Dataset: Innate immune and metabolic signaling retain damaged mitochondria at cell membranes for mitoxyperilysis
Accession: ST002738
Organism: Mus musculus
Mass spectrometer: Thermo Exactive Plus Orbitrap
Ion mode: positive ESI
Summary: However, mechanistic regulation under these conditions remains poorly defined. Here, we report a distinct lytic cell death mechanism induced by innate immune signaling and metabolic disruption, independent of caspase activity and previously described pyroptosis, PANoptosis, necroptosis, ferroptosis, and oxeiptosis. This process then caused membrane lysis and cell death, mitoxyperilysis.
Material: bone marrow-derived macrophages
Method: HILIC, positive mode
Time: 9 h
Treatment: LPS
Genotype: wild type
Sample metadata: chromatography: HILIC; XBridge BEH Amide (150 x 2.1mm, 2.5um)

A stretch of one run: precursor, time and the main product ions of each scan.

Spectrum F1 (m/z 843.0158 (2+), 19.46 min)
104.9922  437, 186.9952  999, 268.9145  102, 268.9979  618, 350.9172  92

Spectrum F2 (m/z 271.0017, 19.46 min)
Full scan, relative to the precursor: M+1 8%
104.9923  999, 105.9957  103, 106.9965  460

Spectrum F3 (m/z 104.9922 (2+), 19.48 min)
51.8766  462, 52.4170  525, 52.5992  596, 55.6019  466, 59.8946  519, 65.1356  579, 68.4873  541, 79.5848  635, 84.0283  589, 91.6218  999, 93.1842  606, 93.7559  614, 110.3518  711

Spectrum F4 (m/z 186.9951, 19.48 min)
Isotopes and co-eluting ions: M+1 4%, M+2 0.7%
104.9923  999

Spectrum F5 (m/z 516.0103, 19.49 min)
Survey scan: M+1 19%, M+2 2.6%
104.9923  999, 105.9956  187, 186.9953  543, 187.9987  269

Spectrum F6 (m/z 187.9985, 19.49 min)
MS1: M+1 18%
104.9923  999, 105.9957  979

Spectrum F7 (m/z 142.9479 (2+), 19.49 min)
55.0545  39, 124.9375  999, 125.1072  40, 142.9481  636

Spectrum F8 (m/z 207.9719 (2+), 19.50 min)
62.9819  90, 104.0082  50, 106.0239  651, 139.1230  25, 148.9351  539, 164.9300  347, 165.1386  114, 189.9615  45, 207.9721  999

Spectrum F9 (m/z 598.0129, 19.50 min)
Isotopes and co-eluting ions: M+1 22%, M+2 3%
104.9923  999, 105.9956  160, 186.9953  765, 187.9986  300, 268.9146  78, 268.9980  79, 270.0013  62

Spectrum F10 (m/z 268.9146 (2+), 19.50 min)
104.9923  999

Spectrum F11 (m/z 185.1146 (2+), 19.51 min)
50.3479  8, 54.2238  9, 59.5075  9, 65.7881  10, 82.2406  9, 103.3993  10, 104.2243  11, 109.7766  10, 110.5130  13, 113.9111  13, 128.7518  10, 130.9986  10, 132.1361  11, 154.9254  12, 155.9644  12, 168.0096  12, 181.5480  12, 185.1149  999, 203.9623  14

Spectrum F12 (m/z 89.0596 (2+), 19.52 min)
50.4133  22, 50.7619  25, 58.0291  33, 58.4185  27, 60.1073  23, 60.4408  24, 69.6503  27, 72.0444  137, 72.0808  44, 77.3139  28, 77.9986  35, 81.3507  26, 87.0040  72, 89.0597  999, 91.6216  153, 108.2828  26

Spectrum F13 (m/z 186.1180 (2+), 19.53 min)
124.9375  999, 167.9798  41, 186.1182  167

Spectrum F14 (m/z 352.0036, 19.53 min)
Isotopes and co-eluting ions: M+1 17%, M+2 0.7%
104.9923  999, 105.9957  333, 186.9120  82, 186.9954  81, 187.9988  70

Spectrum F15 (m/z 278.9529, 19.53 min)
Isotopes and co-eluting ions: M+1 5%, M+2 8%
104.9923  999, 149.0233  32, 171.0004  33, 196.9795  33

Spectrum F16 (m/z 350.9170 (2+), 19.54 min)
104.9923  999, 186.9119  149, 186.9953  123

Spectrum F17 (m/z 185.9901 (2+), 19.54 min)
124.9375  999, 167.9796  37

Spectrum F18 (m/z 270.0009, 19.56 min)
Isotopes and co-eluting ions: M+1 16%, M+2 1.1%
104.9923  999, 105.9956  481

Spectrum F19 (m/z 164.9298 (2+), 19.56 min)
62.9819  389, 164.9300  999

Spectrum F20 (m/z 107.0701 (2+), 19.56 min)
63.0442  49, 89.0596  999

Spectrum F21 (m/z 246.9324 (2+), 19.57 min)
82.9449  130, 104.9923  72, 164.9300  999, 186.9119  84

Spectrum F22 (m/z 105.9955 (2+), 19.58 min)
52.4619  39, 52.5313  37, 54.4230  33, 55.5779  32, 56.7120  31, 60.0446  999, 60.6184  33, 64.9274  72, 70.0103  31, 71.4669  31, 71.6289  35, 72.0444  533, 88.0393  156, 90.4075  36, 98.6751  36, 104.2163  36, 118.5067  38

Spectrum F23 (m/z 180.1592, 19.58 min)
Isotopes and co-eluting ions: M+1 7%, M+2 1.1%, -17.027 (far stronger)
65.8986  469, 90.0173  702, 113.8875  579, 137.1075  907, 163.1228  999, 166.0962  605, 167.0534  559

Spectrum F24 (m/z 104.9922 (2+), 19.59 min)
61.6538  441, 64.5402  495, 65.4030  563, 67.0379  520, 67.9710  467, 73.8898  500, 84.4580  507, 85.8619  483, 91.6228  999, 104.9923  566, 109.1257  603, 116.9737  639, 122.4120  558, 124.7970  630

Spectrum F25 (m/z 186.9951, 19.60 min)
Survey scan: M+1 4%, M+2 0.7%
104.9923  999

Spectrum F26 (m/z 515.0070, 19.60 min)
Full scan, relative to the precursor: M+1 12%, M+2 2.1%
104.9923  999, 186.9953  680, 268.9980  41

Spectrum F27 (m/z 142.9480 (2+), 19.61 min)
124.9376  999, 125.1075  46, 142.9482  603

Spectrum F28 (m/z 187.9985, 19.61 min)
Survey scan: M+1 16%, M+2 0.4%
88.0215  32, 104.9923  999, 105.9957  974

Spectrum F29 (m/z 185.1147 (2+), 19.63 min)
55.0435  9, 56.4948  8, 56.5590  8, 79.6463  9, 93.0636  10, 93.0907  9, 93.1922  9, 102.2763  11, 106.6632  9, 112.1507  9, 116.1174  10, 135.9002  10, 159.6730  12, 165.1109  12, 185.1149  999

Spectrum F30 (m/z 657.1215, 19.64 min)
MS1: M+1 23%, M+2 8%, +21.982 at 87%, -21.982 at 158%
120.0032  99, 174.0137  169, 189.0246  896, 217.0558  116, 220.9965  221, 223.0122  207, 225.0244  150, 243.0349  97, 254.9841  475, 273.0453  85, 275.0068  121, 300.0561  484, 301.0401  670, 305.0172  78, 318.0666  999, 328.0567  187, 332.0281  287, 333.0122  93, 334.0436  61, 335.0277  95, 342.0157  61, 350.0386  670, 352.0543  372, 366.9998  81, 384.0263  868, 399.0372  306, 528.0804  206, 657.1219  63
